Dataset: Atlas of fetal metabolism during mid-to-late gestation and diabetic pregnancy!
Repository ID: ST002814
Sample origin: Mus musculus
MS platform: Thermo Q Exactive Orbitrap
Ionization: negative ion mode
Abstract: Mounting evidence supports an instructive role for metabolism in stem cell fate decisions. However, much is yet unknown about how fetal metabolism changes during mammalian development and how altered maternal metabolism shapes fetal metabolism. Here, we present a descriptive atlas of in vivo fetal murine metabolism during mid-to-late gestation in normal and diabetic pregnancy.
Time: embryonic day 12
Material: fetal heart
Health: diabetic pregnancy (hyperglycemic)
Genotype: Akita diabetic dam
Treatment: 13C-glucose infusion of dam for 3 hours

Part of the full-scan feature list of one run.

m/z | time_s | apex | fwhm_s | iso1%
413.131 | 749 | 2.3e4 | 23 | -
371.175 | 749 | 2.2e4 | 20 | -
269.060 | 749 | 2.2e4 | 30 | -
225.998 | 749 | 2.1e4 | 20 | -
328.015 | 749 | 2.0e4 | 68 | -
139.006 | 749 | 1.9e4 | 448 | -
455.125 | 749 | 1.9e4 | 20 | -
267.036 | 749 | 1.6e4 | 27 | -
226.107 | 749 | 1.5e4 | 64 | -
291.203 | 749 | 1.5e4 | 13 | -
417.153 | 749 | 1.5e4 | 17 | -
243.074 | 749 | 1.5e4 | 17 | -
281.030 | 749 | 1.5e4 | 20 | -
205.085 | 749 | 1.4e4 | 27 | -
397.167 | 749 | 1.3e4 | 17 | -
411.148 | 749 | 1.3e4 | 13 | -
337.185 | 749 | 1.3e4 | 30 | -
389.022 | 749 | 1.2e4 | 20 | -
361.149 | 749 | 1.2e4 | 441 | -
345.059 | 749 | 1.1e4 | 23 | -
307.028 | 749 | 1.0e4 | 23 | -
437.146 | 749 | 1.0e4 | 13 | -
519.095 | 749 | 9.9e3 | 17 | -
310.005 | 749 | 9.7e3 | 20 | -
121.043 | 749 | 9.7e3 | 166 | -
235.181 | 749 | 9.5e3 | 424 | -
373.000 | 749 | 8.6e3 | 23 | -
252.014 | 752 | 4.0e4 | 17 | -
243.080 | 752 | 3.3e4 | 34 | -
212.088 | 752 | 2.2e4 | 30 | -
230.075 | 752 | 1.9e4 | 30 | -
263.080 | 752 | 1.8e4 | 37 | -
170.081 | 752 | 1.4e4 | 581 | -
289.058 | 752 | 1.4e4 | 47 | -
321.014 | 752 | 1.4e4 | 34 | -
305.036 | 752 | 1.3e4 | 27 | -
199.069 | 752 | 1.2e4 | 17 | -
440.104 | 752 | 1.2e4 | 30 | -
129.999 | 752 | 1.2e4 | 502 | -
190.013 | 752 | 1.1e4 | 13 | -
233.029 | 752 | 1.1e4 | 17 | -
252.081 | 752 | 1.1e4 | 23 | -
164.034 | 752 | 1.0e4 | 262 | -
449.107 | 752 | 8.9e3 | 20 | -
320.061 | 756 | 2.3e5 | 17 | 9
182.991 | 756 | 8.1e4 | 70 | -
302.051 | 756 | 4.7e4 | 17 | -
342.043 | 756 | 4.5e4 | 20 | -
184.988 | 756 | 2.7e4 | 84 | -
159.526 | 756 | 2.0e4 | 17 | -
364.025 | 756 | 1.5e4 | 17 | -
200.002 | 756 | 1.4e4 | 248 | -
396.165 | 756 | 1.0e4 | 30 | -
142.086 | 756 | 9.5e3 | 461 | -
182.899 | 759 | 3.0e4 | 30 | -
185.026 | 759 | 1.9e4 | 115 | -
306.166 | 759 | 1.6e4 | 20 | -
391.001 | 759 | 1.3e4 | 37 | -
498.125 | 759 | 1.1e4 | 27 | -
143.914 | 762 | 1.1e5 | 34 | -
183.028 | 762 | 5.8e4 | 27 | -
164.983 | 762 | 2.1e4 | 81 | -
258.920 | 762 | 1.7e4 | 139 | -
200.941 | 762 | 1.5e4 | 434 | -
241.993 | 762 | 1.1e4 | 14 | -
144.914 | 762 | 1.1e4 | 67 | -
166.060 | 762 | 1.0e4 | 30 | -
237.907 | 762 | 9.4e3 | 17 | -
198.953 | 766 | 5.7e4 | 135 | -
160.968 | 766 | 1.9e4 | 135 | -
276.931 | 766 | 1.5e4 | 132 | -
163.986 | 766 | 9.0e3 | 91 | -
182.896 | 769 | 5.0e4 | 23 | -
184.893 | 769 | 1.7e4 | 126 | -
341.191 | 773 | 2.4e4 | 23 | -
173.094 | 776 | 1.8e4 | 20 | -
197.957 | 776 | 1.7e4 | 139 | -
295.041 | 776 | 1.4e4 | 27 | -
365.191 | 776 | 9.6e3 | 30 | -
77.013 | 776 | 8.1e3 | 37 | -
94.992 | 779 | 1.2e5 | 120 | -
293.062 | 779 | 9.2e4 | 30 | -
279.068 | 779 | 7.5e4 | 30 | 12
225.998 | 779 | 4.1e4 | 20 | -
182.008 | 779 | 3.2e4 | 20 | -
211.059 | 779 | 2.6e4 | 30 | -
173.109 | 779 | 2.2e4 | 27 | -
112.936 | 779 | 2.0e4 | 23 | -
445.191 | 779 | 1.8e4 | 20 | -
489.156 | 779 | 1.3e4 | 20 | -
317.023 | 779 | 1.2e4 | 30 | -
251.052 | 779 | 1.1e4 | 30 | -
406.173 | 779 | 1.0e4 | 20 | -
222.084 | 779 | 9.5e3 | 23 | -
166.078 | 779 | 8.7e3 | 33 | -
131.081 | 783 | 2.2e5 | 27 | 5
369.197 | 783 | 1.3e5 | 20 | 14
235.078 | 783 | 1.2e5 | 30 | 8
384.191 | 783 | 8.9e4 | 30 | 15
347.215 | 783 | 8.2e4 | 20 | 14
